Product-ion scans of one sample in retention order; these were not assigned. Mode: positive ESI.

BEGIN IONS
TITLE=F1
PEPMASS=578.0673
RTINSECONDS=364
102.064 398
124.077 459
133.081 999
144.071 217
146.089 230
155.093 156
166.081 234
177.105 658
188.095 123
221.131 163
END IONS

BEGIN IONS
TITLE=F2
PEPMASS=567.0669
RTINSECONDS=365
102.065 540
124.077 416
133.081 999
144.073 260
146.089 250
155.094 119
166.083 150
177.105 700
196.077 95
221.127 148
END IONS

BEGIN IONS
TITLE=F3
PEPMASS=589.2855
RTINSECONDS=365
124.076 195
133.081 394
144.072 191
166.084 176
177.105 328
297.112 346
464.199 999
465.205 239
466.213 274
589.279 223
END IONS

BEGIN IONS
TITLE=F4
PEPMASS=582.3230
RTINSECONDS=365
102.065 563
124.077 301
133.081 999
144.072 492
146.087 295
155.094 167
166.082 246
168.099 146
177.104 765
221.128 149
END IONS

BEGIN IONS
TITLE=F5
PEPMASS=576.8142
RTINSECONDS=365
102.064 577
124.077 378
133.081 999
134.085 145
144.071 230
146.088 200
155.094 162
166.083 212
177.105 539
221.130 220
END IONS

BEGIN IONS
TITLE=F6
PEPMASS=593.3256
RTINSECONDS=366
102.063 470
124.076 239
133.081 999
144.072 320
166.084 318
177.105 969
299.128 398
465.199 267
466.214 820
467.215 247
END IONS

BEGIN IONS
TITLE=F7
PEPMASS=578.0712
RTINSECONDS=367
102.064 566
124.076 474
131.062 194
133.081 999
144.072 336
146.089 347
166.084 251
177.105 493
221.130 202
525.264 142
END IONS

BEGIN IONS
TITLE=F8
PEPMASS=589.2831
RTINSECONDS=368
102.066 322
133.081 634
177.104 290
297.113 323
299.128 344
464.201 936
465.206 543
466.215 999
467.217 308
589.282 251
END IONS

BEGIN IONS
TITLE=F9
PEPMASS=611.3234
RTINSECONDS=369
124.077 168
133.082 214
144.070 200
146.087 106
155.092 93
177.107 259
180.096 999
181.097 150
188.098 79
305.173 100
END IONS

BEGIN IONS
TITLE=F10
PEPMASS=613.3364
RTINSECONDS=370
102.065 122
133.083 234
144.070 147
146.088 102
166.085 116
177.105 164
180.096 999
181.097 136
221.127 89
305.174 107
END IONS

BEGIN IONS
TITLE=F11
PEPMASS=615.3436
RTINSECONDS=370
102.065 99
120.078 64
133.080 259
144.073 86
146.091 65
166.084 138
177.106 126
180.097 999
181.100 138
305.176 68
END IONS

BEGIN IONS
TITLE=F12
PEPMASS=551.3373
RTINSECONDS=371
299.164 548
300.171 999
301.179 614
302.183 125
424.240 121
425.251 228
426.258 898
427.263 266
549.319 341
551.339 598
END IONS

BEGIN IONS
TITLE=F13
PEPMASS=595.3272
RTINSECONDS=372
102.062 340
133.083 591
144.071 501
146.087 351
166.082 531
177.103 489
345.167 999
470.243 606
471.244 370
595.325 595
END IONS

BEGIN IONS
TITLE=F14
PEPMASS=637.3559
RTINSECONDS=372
102.066 282
124.075 249
133.081 999
144.073 280
155.091 271
166.082 290
177.108 628
196.078 257
221.130 313
291.162 574
END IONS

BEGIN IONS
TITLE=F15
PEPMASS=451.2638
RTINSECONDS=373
133.077 133
144.081 135
151.036 129
168.103 137
173.135 117
181.053 205
187.096 135
349.233 225
448.304 162
451.264 999
END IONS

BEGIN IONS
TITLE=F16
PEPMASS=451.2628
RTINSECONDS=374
102.068 162
147.039 141
164.069 172
174.075 224
181.052 293
349.233 358
373.236 128
449.258 141
449.319 186
451.264 999
END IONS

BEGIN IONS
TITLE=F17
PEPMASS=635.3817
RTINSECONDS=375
102.067 287
124.081 378
126.091 257
133.086 999
144.078 296
146.092 587
166.090 367
221.136 339
293.188 278
331.165 412
END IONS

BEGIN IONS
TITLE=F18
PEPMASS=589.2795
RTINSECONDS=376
133.081 80
297.111 381
298.116 103
404.181 77
462.185 71
463.191 50
464.201 999
465.205 397
466.210 151
589.279 174
END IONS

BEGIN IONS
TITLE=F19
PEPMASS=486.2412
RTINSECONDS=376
140.103 155
182.074 202
273.211 193
287.125 165
303.157 145
345.132 258
346.139 395
361.162 789
430.314 243
486.243 999
END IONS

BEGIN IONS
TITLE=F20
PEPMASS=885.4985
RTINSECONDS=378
180.099 68
233.141 79
312.061 71
343.158 109
451.700 63
466.223 63
698.382 74
760.417 110
883.479 79
885.501 999
END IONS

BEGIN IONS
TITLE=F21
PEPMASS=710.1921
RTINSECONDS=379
102.068 267
124.084 378
131.074 242
133.090 999
144.080 378
146.097 228
165.084 240
177.116 538
180.103 304
435.222 228
END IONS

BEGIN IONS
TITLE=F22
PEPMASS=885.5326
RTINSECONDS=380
144.084 127
180.105 110
343.169 135
344.198 91
468.265 174
594.353 95
760.450 199
761.461 102
883.528 100
885.533 999
END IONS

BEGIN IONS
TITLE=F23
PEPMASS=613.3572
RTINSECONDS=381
102.072 53
124.080 58
126.092 55
133.087 91
144.078 143
177.113 80
180.102 999
181.105 111
305.184 51
486.263 51
END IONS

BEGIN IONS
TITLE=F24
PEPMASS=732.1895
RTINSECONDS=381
102.068 531
124.082 430
133.088 999
146.094 375
155.099 310
166.090 385
177.112 591
178.117 225
188.099 182
221.139 188
END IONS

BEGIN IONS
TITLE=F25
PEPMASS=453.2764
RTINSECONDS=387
144.075 80
152.050 80
168.095 71
323.205 87
337.143 73
351.245 71
393.258 203
397.267 77
451.253 90
453.275 999
END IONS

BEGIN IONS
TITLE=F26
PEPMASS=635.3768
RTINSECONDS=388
102.067 358
124.082 381
133.085 999
144.079 226
146.090 204
168.101 214
177.109 410
210.111 185
315.165 429
633.314 228
END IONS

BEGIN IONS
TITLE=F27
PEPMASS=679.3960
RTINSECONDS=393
102.067 253
124.078 683
132.095 334
133.084 999
144.073 296
146.089 325
166.085 468
177.108 525
196.082 264
199.120 268
END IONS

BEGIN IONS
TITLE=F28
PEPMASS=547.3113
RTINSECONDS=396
102.065 487
124.077 499
133.081 999
144.072 360
146.088 513
168.101 255
177.107 532
188.097 276
349.163 470
545.330 283
END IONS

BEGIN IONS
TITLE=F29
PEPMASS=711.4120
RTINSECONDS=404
102.070 263
124.085 386
133.088 601
144.079 205
155.099 153
166.093 167
177.116 207
279.135 999
280.144 182
446.341 167
END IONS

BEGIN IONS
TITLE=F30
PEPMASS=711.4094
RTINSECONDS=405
133.090 213
146.096 67
155.098 107
166.088 76
177.114 243
196.091 70
279.137 999
280.142 194
446.342 82
672.472 70
END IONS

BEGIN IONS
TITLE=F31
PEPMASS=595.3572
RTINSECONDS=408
102.070 672
124.082 404
133.088 999
144.080 337
146.094 291
166.092 293
177.115 384
212.135 220
345.182 324
470.275 252
END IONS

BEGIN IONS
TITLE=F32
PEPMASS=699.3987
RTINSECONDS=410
102.068 576
124.080 576
133.086 999
144.075 275
146.094 325
155.098 287
166.090 390
168.106 299
177.112 825
279.133 828
END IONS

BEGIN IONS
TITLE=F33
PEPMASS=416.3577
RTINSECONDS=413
147.117 70
159.121 68
161.135 244
162.138 87
230.125 81
255.213 240
273.225 268
398.352 214
414.342 90
416.359 999
END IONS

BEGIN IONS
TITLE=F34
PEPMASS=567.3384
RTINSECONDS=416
102.066 110
124.078 130
133.080 226
138.031 113
168.098 116
180.097 999
257.162 105
440.238 154
489.151 101
509.234 101
END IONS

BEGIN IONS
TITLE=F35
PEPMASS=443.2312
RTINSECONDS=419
95.048 830
157.097 666
171.112 843
211.105 840
237.121 644
305.148 999
347.156 955
349.175 778
389.201 857
407.212 679
END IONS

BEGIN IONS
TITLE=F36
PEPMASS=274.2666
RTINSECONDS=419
106.086 307
131.017 133
160.025 136
167.135 167
187.143 192
201.050 174
256.259 344
256.305 129
257.256 208
274.267 999
END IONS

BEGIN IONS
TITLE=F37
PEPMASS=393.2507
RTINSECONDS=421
119.086 186
149.019 103
155.067 131
171.117 105
182.107 105
329.161 114
331.216 138
333.230 296
391.231 218
393.252 999
END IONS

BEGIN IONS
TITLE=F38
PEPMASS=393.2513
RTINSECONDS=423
149.132 154
216.966 110
295.192 124
331.216 127
333.234 258
334.233 138
355.200 135
373.959 114
391.231 278
393.252 999
END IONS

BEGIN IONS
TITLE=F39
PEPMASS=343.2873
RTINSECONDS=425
95.093 49
181.057 37
183.167 152
240.227 999
241.229 214
242.238 76
255.102 39
268.063 39
299.115 44
301.118 46
END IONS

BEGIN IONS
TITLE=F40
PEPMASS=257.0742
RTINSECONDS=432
103.052 131
104.060 32
131.047 256
132.051 42
151.039 41
153.015 999
154.020 60
257.074 193
END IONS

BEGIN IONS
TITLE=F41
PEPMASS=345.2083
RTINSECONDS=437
146.057 453
147.054 279
170.054 192
205.049 147
216.060 182
219.072 285
240.225 355
284.194 342
285.187 999
345.208 332
END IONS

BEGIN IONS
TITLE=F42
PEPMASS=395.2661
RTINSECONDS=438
136.075 96
226.958 108
247.164 97
285.152 90
301.184 97
333.233 147
335.256 181
347.012 116
393.252 579
395.266 999
END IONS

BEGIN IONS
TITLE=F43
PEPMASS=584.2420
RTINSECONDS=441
243.112 174
260.100 162
297.116 999
298.122 484
299.129 194
468.349 136
508.206 136
525.235 145
565.239 135
584.239 466
END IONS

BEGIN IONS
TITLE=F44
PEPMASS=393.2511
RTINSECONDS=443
107.085 55
121.097 43
159.111 57
213.156 45
253.136 47
309.246 43
319.233 37
333.232 103
391.236 69
393.252 999
END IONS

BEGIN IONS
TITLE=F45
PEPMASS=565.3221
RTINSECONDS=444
122.094 198
149.076 206
150.089 544
253.105 184
273.152 495
276.178 191
291.162 999
293.175 237
303.174 186
446.348 182
END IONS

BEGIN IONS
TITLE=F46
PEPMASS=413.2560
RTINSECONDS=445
114.056 179
118.049 190
135.116 162
149.131 359
157.097 144
273.032 145
294.230 224
331.212 165
394.280 210
413.255 999
END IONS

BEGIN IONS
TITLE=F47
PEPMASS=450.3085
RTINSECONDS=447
135.115 414
149.131 305
201.166 349
203.142 320
215.171 320
321.248 496
337.018 356
339.258 611
340.256 369
414.291 999
END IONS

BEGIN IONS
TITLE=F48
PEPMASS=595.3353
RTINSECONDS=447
126.089 56
131.051 58
138.090 49
180.097 999
181.102 144
305.176 128
345.176 78
470.253 71
520.879 50
595.329 58
END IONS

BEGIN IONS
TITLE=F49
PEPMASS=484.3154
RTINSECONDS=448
95.083 159
135.114 209
147.077 176
152.070 244
187.152 251
245.077 187
320.251 304
366.256 999
367.253 254
369.312 187
END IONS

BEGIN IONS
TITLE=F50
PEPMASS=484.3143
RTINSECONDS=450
114.053 138
130.046 109
142.048 140
168.059 162
219.208 103
276.228 98
320.258 280
365.276 126
366.254 999
367.261 243
END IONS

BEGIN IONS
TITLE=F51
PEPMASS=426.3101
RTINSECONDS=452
120.078 100
121.096 111
123.115 106
175.144 96
248.231 82
257.204 188
262.248 230
308.251 999
309.256 198
310.268 102
END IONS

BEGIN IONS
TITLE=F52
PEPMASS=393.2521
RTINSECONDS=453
119.084 202
147.114 418
161.129 204
201.160 201
215.174 284
309.250 296
327.262 256
337.246 234
355.253 466
393.251 999
END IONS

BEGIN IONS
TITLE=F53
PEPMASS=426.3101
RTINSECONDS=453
107.086 65
121.100 89
135.114 71
149.127 60
155.004 107
257.206 144
262.246 321
308.251 999
309.255 174
337.197 60
END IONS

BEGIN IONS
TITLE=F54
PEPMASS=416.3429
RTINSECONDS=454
147.113 60
159.112 50
161.129 121
173.129 69
255.205 345
256.207 63
273.214 105
398.334 109
414.327 86
416.343 999
END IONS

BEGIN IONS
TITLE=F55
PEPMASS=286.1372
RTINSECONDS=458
115.054 201
135.041 261
143.046 245
171.041 241
173.056 137
201.049 999
202.053 151
269.038 286
270.045 449
286.135 141
END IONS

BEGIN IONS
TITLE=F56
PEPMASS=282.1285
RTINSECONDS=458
152.041 131
172.043 203
185.059 150
201.049 235
213.049 192
234.103 135
241.046 222
242.047 395
269.039 999
270.045 896
END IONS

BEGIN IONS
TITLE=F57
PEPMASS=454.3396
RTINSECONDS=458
173.134 118
203.170 125
213.124 147
336.282 999
337.283 238
340.182 146
393.246 191
414.261 122
435.347 115
452.255 118
END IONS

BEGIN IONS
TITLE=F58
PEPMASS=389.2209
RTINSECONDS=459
107.084 540
133.099 421
145.097 513
147.112 547
161.130 455
201.160 473
270.235 739
309.251 419
327.257 999
355.256 824
END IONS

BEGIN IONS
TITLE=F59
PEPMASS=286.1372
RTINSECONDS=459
115.052 345
135.042 361
143.047 365
171.041 334
173.055 134
201.050 999
202.054 153
269.037 237
270.045 307
286.139 154
END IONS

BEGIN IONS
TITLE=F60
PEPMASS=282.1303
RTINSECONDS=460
96.090 104
98.978 101
105.070 234
135.115 152
141.075 97
143.042 152
229.116 101
242.051 332
269.036 388
270.046 999
END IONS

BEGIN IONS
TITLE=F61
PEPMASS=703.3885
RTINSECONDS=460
184.068 125
233.159 101
279.127 999
280.126 169
285.064 113
286.132 97
430.337 227
441.302 109
520.336 97
700.374 101
END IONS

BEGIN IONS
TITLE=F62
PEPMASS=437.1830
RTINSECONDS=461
145.095 113
152.055 116
187.141 167
239.118 98
319.189 105
320.300 112
322.268 128
347.181 123
435.257 132
437.183 999
END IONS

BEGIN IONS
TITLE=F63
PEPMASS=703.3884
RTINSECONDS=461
171.109 150
184.072 175
279.129 999
280.132 402
286.056 149
286.140 187
303.185 175
430.332 188
431.332 170
437.188 196
END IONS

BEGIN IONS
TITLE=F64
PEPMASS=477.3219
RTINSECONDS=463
123.055 48
141.063 999
142.069 88
151.072 60
177.110 49
191.138 52
417.301 254
418.303 112
475.297 49
477.321 618
END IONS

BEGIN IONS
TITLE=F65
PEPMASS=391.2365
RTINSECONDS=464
105.069 493
121.098 599
147.116 639
149.127 522
187.147 397
213.160 470
215.171 493
309.252 533
327.264 526
391.239 999
END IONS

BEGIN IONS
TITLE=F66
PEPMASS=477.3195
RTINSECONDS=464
123.053 149
135.110 72
141.063 999
142.069 82
175.110 64
281.105 63
325.722 60
417.302 155
419.312 108
477.320 650
END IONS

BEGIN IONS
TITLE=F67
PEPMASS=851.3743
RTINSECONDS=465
187.113 92
199.098 89
433.241 169
435.261 76
437.183 999
438.188 340
438.265 81
439.190 133
483.304 77
629.867 84
END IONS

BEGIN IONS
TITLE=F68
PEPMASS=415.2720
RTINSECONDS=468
107.085 238
119.085 999
135.080 179
147.113 206
161.128 281
173.124 156
215.175 170
357.271 397
413.252 304
415.274 149
END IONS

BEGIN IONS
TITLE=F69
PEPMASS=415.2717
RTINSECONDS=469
107.083 176
119.083 999
120.086 157
135.074 183
147.113 231
159.111 147
161.129 148
357.273 350
413.259 466
415.269 315
END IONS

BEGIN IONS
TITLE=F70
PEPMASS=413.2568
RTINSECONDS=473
119.083 120
135.078 34
145.099 19
161.126 20
254.246 30
294.252 21
357.275 25
402.259 26
411.247 23
413.256 999
END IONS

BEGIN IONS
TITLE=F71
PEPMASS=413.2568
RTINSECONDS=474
98.987 46
107.084 39
119.084 278
120.085 54
135.080 79
165.120 39
229.191 41
357.268 71
411.178 45
413.257 999
END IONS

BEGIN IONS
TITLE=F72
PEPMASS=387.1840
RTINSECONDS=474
145.097 35
147.116 40
175.011 999
176.014 66
193.021 81
227.040 115
231.073 102
275.061 142
309.252 81
331.123 476
END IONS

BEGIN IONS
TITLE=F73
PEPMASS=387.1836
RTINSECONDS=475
145.100 75
147.114 69
175.012 999
176.015 72
215.174 93
227.041 67
231.073 151
275.059 201
331.123 422
332.128 72
END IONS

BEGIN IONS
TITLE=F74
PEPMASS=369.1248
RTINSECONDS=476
117.032 171
137.057 119
145.026 657
146.030 117
161.055 224
177.051 999
178.053 94
219.062 105
253.080 177
285.104 210
END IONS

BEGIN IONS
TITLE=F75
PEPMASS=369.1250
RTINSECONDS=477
117.032 119
136.049 86
145.026 702
146.030 90
149.057 113
161.056 205
177.051 999
178.055 92
253.080 238
285.106 250
END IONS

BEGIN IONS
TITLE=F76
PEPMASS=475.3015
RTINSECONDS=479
119.034 194
121.036 263
128.070 231
139.049 999
142.088 298
165.086 229
191.182 211
363.300 196
415.288 287
475.304 820
END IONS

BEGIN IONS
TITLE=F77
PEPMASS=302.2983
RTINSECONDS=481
106.085 63
149.090 69
159.105 48
162.097 45
171.098 72
215.134 53
283.151 51
284.287 113
285.292 45
302.298 999
END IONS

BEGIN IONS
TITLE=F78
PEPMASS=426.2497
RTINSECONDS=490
105.070 133
107.047 180
126.048 179
151.078 214
155.005 150
211.203 138
254.240 301
285.236 999
286.235 263
310.269 158
END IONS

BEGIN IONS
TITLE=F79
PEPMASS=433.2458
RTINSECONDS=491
107.084 443
111.041 102
116.014 143
119.084 999
120.086 149
135.077 639
161.132 99
162.019 121
331.217 107
433.243 292
END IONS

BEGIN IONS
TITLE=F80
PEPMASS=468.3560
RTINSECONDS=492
119.083 124
153.038 162
262.250 220
285.237 183
304.292 451
308.247 227
320.291 132
350.297 999
351.300 318
352.302 129
END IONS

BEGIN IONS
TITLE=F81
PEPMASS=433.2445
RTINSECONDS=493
107.085 198
119.083 999
133.061 154
135.077 591
136.083 186
137.057 105
237.217 125
331.217 179
375.246 123
433.244 684
END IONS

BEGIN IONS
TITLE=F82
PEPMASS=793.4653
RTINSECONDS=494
245.056 32
375.242 89
377.259 72
379.274 155
380.274 78
437.182 999
437.263 46
438.186 380
439.194 123
END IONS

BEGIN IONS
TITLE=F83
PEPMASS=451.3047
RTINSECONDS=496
113.058 107
121.039 153
135.114 154
137.058 151
139.048 999
140.053 228
161.085 103
163.071 110
201.157 106
451.304 371
END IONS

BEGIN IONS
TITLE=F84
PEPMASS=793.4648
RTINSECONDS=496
377.251 52
379.272 213
380.273 32
382.271 33
435.261 53
437.182 999
438.184 384
439.184 106
440.189 31
END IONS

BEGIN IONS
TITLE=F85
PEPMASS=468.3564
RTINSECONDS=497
107.083 163
133.095 177
153.040 227
175.141 188
184.067 153
304.290 439
305.298 164
350.296 999
351.299 322
383.209 154
END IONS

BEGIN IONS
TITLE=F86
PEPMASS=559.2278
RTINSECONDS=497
119.088 123
136.077 103
163.059 136
220.080 98
283.153 93
330.087 138
356.001 114
434.147 999
435.149 470
499.142 110
END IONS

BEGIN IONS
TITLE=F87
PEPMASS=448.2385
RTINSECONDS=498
107.085 260
131.083 245
132.010 999
136.056 441
137.045 341
139.046 560
169.093 288
342.204 302
388.223 272
402.227 427
END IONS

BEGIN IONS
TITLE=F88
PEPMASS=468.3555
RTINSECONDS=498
95.086 164
121.101 124
178.087 117
201.119 105
243.164 120
304.293 417
306.311 135
308.263 116
350.294 999
351.300 310
END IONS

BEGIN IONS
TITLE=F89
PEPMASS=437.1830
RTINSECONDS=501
133.098 45
159.112 44
189.160 48
299.248 48
321.157 51
333.229 91
375.238 79
402.344 47
435.261 385
437.181 999
END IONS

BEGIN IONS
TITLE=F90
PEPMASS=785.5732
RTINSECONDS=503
215.174 36
339.260 101
357.271 999
358.273 257
359.275 35
375.281 41
END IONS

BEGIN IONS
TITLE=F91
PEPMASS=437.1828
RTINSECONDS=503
295.142 106
333.232 191
357.229 114
357.270 82
358.230 71
359.251 59
375.242 213
376.241 64
435.261 999
437.182 517
END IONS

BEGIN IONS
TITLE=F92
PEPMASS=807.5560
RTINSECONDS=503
357.269 86
358.273 31
415.272 999
416.274 266
417.278 46
433.281 139
434.285 37
END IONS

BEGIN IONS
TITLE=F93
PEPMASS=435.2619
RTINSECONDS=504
147.040 87
333.232 133
357.230 78
357.269 109
375.239 131
395.214 85
413.226 111
431.236 160
433.247 71
435.260 999
END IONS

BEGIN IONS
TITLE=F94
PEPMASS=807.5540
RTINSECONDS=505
357.269 64
413.256 45
415.272 999
416.274 240
417.275 40
433.283 110
434.287 41
END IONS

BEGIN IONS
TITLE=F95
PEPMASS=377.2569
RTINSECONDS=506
107.083 405
121.099 433
133.098 498
135.113 526
147.114 442
149.129 429
161.129 523
215.173 555
357.270 999
377.255 593
END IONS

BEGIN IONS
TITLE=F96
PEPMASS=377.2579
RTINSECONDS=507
119.083 281
121.100 292
135.114 423
147.113 457
149.129 294
161.129 340
215.174 321
247.163 310
357.270 688
377.256 999
END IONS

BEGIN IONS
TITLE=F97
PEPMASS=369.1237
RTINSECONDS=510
117.034 133
145.025 645
146.030 164
149.056 147
161.057 198
177.051 999
178.052 116
219.060 117
253.080 296
285.105 178
END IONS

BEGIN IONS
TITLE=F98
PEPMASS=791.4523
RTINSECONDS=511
358.275 31
375.240 43
377.257 999
378.261 217
379.263 31
435.260 59
437.182 828
438.185 220
439.190 52
END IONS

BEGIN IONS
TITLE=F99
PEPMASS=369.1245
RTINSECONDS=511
117.031 172
137.056 107
142.078 86
145.026 561
146.027 151
161.055 236
177.051 999
178.054 169
253.080 235
285.104 164
END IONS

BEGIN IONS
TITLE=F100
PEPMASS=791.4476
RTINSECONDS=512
374.228 34
375.239 48
377.257 999
378.258 262
379.267 56
435.259 51
436.259 39
437.181 919
438.185 270
439.185 46
END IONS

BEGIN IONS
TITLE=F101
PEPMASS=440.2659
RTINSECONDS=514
98.979 235
133.093 209
137.061 277
138.131 212
175.142 210
268.255 318
299.249 999
304.112 209
437.185 316
438.187 348
END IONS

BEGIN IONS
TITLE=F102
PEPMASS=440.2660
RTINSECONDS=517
151.075 116
155.008 115
185.123 114
216.068 151
229.185 121
268.260 248
271.218 140
299.251 999
300.252 178
438.182 207
END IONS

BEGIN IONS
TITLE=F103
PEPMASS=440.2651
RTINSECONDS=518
89.899 96
91.058 102
105.069 119
225.217 137
268.258 212
299.249 999
300.253 255
301.254 104
437.188 118
438.187 179
END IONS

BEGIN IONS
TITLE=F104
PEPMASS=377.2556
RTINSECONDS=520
109.100 399
121.098 295
135.116 577
147.113 474
149.128 262
161.128 353
315.221 270
357.267 999
375.238 891
377.255 695
END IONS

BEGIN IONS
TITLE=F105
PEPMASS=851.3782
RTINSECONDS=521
303.112 47
375.239 73
434.241 44
435.261 182
436.258 89
437.181 999
437.264 44
438.183 265
439.190 60
458.322 44
END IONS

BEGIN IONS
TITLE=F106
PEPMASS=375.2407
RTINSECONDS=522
121.100 404
133.097 308
135.113 291
145.098 202
147.113 319
149.129 227
215.175 246
339.256 258
357.268 638
375.239 999
END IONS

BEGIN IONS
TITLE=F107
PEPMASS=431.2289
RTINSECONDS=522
119.081 201
123.116 156
133.095 127
135.082 125
163.109 133
329.198 332
341.264 126
371.212 148
413.229 140
431.228 999
END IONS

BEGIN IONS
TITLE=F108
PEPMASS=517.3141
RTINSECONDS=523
121.037 285
136.059 323
139.048 711
149.131 250
168.103 240
184.066 999
341.225 277
438.233 272
449.239 381
515.318 598
END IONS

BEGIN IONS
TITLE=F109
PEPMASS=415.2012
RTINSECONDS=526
107.084 146
119.084 999
120.085 133
133.060 100
135.078 167
136.080 56
145.056 97
161.130 105
266.242 59
373.216 71
END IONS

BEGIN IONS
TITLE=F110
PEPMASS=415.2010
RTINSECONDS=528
107.083 239
119.083 999
120.087 65
133.062 78
135.077 228
135.113 61
145.058 132
165.089 63
241.191 63
413.257 110
END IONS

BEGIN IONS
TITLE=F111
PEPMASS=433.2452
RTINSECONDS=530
133.062 148
147.042 223
147.116 221
149.128 173
159.111 151
329.199 178
331.218 173
333.234 143
431.229 731
433.242 999
END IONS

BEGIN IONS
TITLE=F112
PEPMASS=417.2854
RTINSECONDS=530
106.049 322
119.083 999
120.085 155
135.079 234
137.128 153
145.057 654
219.206 200
237.214 182
266.239 339
312.243 224
END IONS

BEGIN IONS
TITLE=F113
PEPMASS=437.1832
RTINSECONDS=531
107.084 152
217.185 101
295.147 134
303.115 168
331.183 175
349.192 100
352.238 321
422.254 93
435.258 277
437.182 999
END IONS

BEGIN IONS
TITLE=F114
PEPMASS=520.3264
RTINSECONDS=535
104.105 142
124.998 220
139.046 153
184.069 999
185.071 218
297.175 130
347.156 119
517.333 192
518.366 125
520.332 130
END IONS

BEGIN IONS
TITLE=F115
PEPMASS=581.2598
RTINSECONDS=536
141.063 58
162.020 99
179.045 86
203.009 55
389.676 54
493.207 65
537.230 105
563.252 58
579.386 71
581.262 999
END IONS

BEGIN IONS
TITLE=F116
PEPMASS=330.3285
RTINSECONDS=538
111.041 152
133.105 152
137.056 179
146.098 157
147.126 154
165.124 159
168.973 163
249.147 165
312.315 260
330.327 999
END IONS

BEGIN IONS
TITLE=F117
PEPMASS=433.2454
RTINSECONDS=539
133.095 161
135.076 162
136.086 177
147.040 231
165.053 159
165.087 200
177.088 171
329.201 234
431.232 201
433.246 999
END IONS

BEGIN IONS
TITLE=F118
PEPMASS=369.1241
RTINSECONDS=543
117.033 327
145.026 999
146.031 250
149.055 199
161.058 211
177.049 844
237.108 220
267.158 201
285.109 201
285.166 240
END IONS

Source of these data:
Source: Homo sapiens
Mass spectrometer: maXis
Study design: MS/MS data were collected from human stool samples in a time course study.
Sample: method: maXis instrument, MS/MS; material: stool
Study: Human Stool Study from Human Stool
Tags: Human, Time Course, Stool
